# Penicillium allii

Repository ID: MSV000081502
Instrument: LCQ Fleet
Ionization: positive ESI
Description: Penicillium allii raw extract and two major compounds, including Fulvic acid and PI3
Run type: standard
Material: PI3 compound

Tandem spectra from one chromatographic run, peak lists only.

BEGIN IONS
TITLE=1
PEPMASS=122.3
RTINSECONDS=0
58.8 3
59.9 6
78.9 15
80.8 80
88.9 8
89.9 34
93.9 13
94.9 7
99.8 2
101.9 100
104.0 89
104.9 27
110.1 65
110.8 88
122.0 34
END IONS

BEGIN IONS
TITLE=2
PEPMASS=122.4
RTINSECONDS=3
78.9 2
80.8 9
89.9 4
101.9 81
104.0 8
104.9 5
110.0 16
110.7 100
119.1 2
122.0 7
END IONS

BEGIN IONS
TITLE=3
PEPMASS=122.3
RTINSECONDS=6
78.9 4
80.8 29
89.9 6
94.0 4
94.8 4
101.9 100
103.9 31
105.0 10
109.9 16
110.7 95
122.0 15
END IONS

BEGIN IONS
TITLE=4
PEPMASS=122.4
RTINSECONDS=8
80.8 8
90.0 3
95.0 4
101.9 85
103.9 10
105.0 6
110.0 19
110.8 100
122.1 4
END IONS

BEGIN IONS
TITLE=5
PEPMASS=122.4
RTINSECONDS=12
78.9 3
80.8 13
89.9 4
94.9 3
101.9 99
103.9 9
104.8 7
110.2 35
110.8 100
122.0 7
END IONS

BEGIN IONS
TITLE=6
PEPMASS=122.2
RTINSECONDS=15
59.9 5
78.9 17
80.8 80
87.9 2
88.9 4
89.9 12
94.0 8
94.9 5
101.9 89
103.9 57
104.9 27
109.6 16
110.6 100
111.9 4
119.6 6
121.9 44
END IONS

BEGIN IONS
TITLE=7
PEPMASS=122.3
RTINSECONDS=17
78.9 2
80.8 10
89.9 6
94.9 2
101.8 84
104.0 12
104.9 6
110.5 100
122.0 7
END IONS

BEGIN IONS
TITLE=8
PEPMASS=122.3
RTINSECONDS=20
80.8 14
89.9 5
94.9 2
101.9 72
104.0 15
104.9 8
110.6 100
119.7 2
122.0 9
END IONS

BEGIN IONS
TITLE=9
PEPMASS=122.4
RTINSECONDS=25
78.9 3
80.8 7
89.9 4
94.1 3
95.0 3
101.9 100
103.9 14
104.9 7
110.1 29
110.7 97
122.1 9
END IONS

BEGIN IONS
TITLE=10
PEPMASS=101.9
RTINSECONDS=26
81.3 4
90.3 100
99.1 53
101.9 2
END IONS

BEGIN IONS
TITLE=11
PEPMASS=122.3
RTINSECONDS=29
59.8 4
78.8 9
80.8 24
89.0 4
89.9 10
94.0 3
94.9 4
101.9 84
103.9 29
104.9 15
110.5 100
122.1 11
END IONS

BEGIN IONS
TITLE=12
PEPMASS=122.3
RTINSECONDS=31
59.9 3
78.9 5
80.8 16
88.9 3
89.9 11
93.9 2
95.0 9
101.9 84
104.0 39
104.9 14
110.1 37
110.8 100
119.5 4
122.0 20
END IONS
